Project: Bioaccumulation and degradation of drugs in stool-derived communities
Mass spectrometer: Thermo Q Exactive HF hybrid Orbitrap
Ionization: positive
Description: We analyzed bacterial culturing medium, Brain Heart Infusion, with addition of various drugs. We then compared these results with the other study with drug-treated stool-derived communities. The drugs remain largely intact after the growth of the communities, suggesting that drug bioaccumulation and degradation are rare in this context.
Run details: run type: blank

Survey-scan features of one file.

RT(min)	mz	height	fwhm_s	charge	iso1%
0.35	218.1539	3.0e5	2	-	-
0.35	123.0919	2.6e5	2	-	-
0.35	142.1228	2.5e5	2	-	-
0.35	160.9645	2.4e5	1	-	-
0.35	107.0494	2.0e5	1	-	-
0.35	191.1642	1.6e5	1	-	-
0.35	226.2167	1.4e5	1	-	-
0.35	89.1158	1.4e5	1	-	-
0.36	154.9903	3.8e5	2	-	-
0.36	103.1314	3.3e5	2	-	-
0.45	181.0260	2.5e5	3	-	-
0.46	195.0878	1.9e5	112	-	-
0.46	310.1860	1.8e5	7	-	-
0.46	296.1705	1.7e5	6	-	-
0.46	267.1217	1.5e5	8	-	-
0.46	168.0656	4.2e5	3	-	-
0.46	180.9899	4.1e5	17	-	-
0.46	186.9810	3.0e5	25	-	-
0.46	139.9880	2.9e5	25	-	-
0.46	385.2454	2.2e5	4	-	-
0.46	199.9754	1.9e5	2	-	-
0.47	213.0759	3.8e5	2	-	-
0.47	183.9891	3.2e5	15	-	-
0.48	267.0428	3.6e5	2	-	-
0.48	171.0652	1.8e5	3	-	-
0.48	291.1439	1.7e5	3	-	-
0.48	224.0118	1.6e5	17	-	-
0.48	313.1271	1.6e5	6	-	-
0.48	139.9634	1.1e5	3	-	-
0.49	297.1313	4.0e5	3	-	-
0.49	216.0948	2.3e5	3	-	-
0.49	197.0810	1.5e5	5	-	-
0.49	385.1845	1.4e5	6	-	-
0.50	325.2011	2.0e5	5	-	-
0.50	339.1420	1.7e5	5	-	-
0.50	311.1478	1.6e5	6	-	-
0.50	223.0963	1.3e5	6	-	-
0.50	369.1525	1.3e5	6	-	-
0.50	397.1842	1.1e5	5	-	-
0.50	283.1159	1.9e5	8	-	-
0.50	353.1577	1.8e5	3	-	-
0.50	304.1390	1.7e5	8	-	-
0.50	290.1235	1.6e5	8	-	-
0.50	322.1497	1.6e5	13	-	-
0.50	422.2023	1.5e5	8	-	-
0.50	311.1102	1.5e5	5	-	-
0.50	203.0917	1.3e5	3	-	-
0.50	399.1999	1.3e5	4	-	-
0.50	360.1654	1.2e5	6	-	-
0.50	327.1428	1.2e5	8	-	-
0.51	334.1498	2.3e5	7	-	-
0.51	253.1052	2.0e5	7	-	-
0.51	244.1909	1.7e5	6	-	-
0.51	305.2186	1.6e5	2	-	-
0.51	289.1283	1.4e5	5	-	-
0.51	257.1020	1.1e5	6	-	-
0.51	161.0963	1.0e5	3	-	-
0.52	364.1605	1.2e5	5	-	-
0.52	494.2599	1.1e5	3	-	-
0.52	473.2774	9.6e4	3	-	-
0.53	129.0548	9.8e4	6	-	-
0.53	177.0911	2.0e5	6	-	-
0.53	325.1261	1.5e5	6	-	-
0.53	371.1686	1.4e5	5	-	-
0.53	546.3122	1.4e5	4	-	-
0.53	301.1281	1.2e5	6	-	-
0.53	383.1681	1.2e5	2	-	-
0.53	383.2066	1.1e5	3	-	-
0.53	140.9958	1.1e5	23	-	-
0.54	250.1650	3.1e5	9	-	-
0.54	236.1493	2.9e5	7	-	-
0.54	239.0892	2.7e5	3	-	-
0.54	500.2704	2.2e5	3	-	-
0.54	488.2702	2.0e5	3	-	-
0.54	359.1693	1.4e5	7	-	-
0.54	514.2833	1.3e5	7	-	-
0.54	530.3172	1.3e5	5	-	-
0.54	345.1534	1.1e5	3	-	-
0.54	196.1799	9.9e4	7	-	-
0.55	233.1384	2.2e5	6	-	-
0.55	212.1006	2.0e5	4	-	-
0.55	282.1913	1.4e5	2	-	-
0.55	77.0395	1.1e5	11	-	-
0.55	324.1653	1.0e5	7	-	-
0.55	239.1490	3.8e5	8	-	-
0.55	126.0745	2.5e5	20	-	-
0.55	329.1756	2.1e5	3	-	-
0.55	277.1647	1.9e5	7	-	-
0.55	171.0653	1.8e5	2	-	-
0.55	344.2281	1.8e5	3	-	-
0.55	558.3121	1.4e5	3	-	-
0.55	97.0400	1.3e5	7	-	-
0.55	281.0999	1.2e5	3	-	-
0.55	325.0482	1.2e5	5	-	-
0.55	111.0205	1.1e5	13	-	-
0.55	202.1439	9.8e4	9	-	-
0.56	300.2018	3.2e5	9	-	-
0.56	279.1254	2.2e5	10	-	-
0.56	256.1756	2.1e5	7	-	-
0.56	64.2851	1.1e5	8	-	-
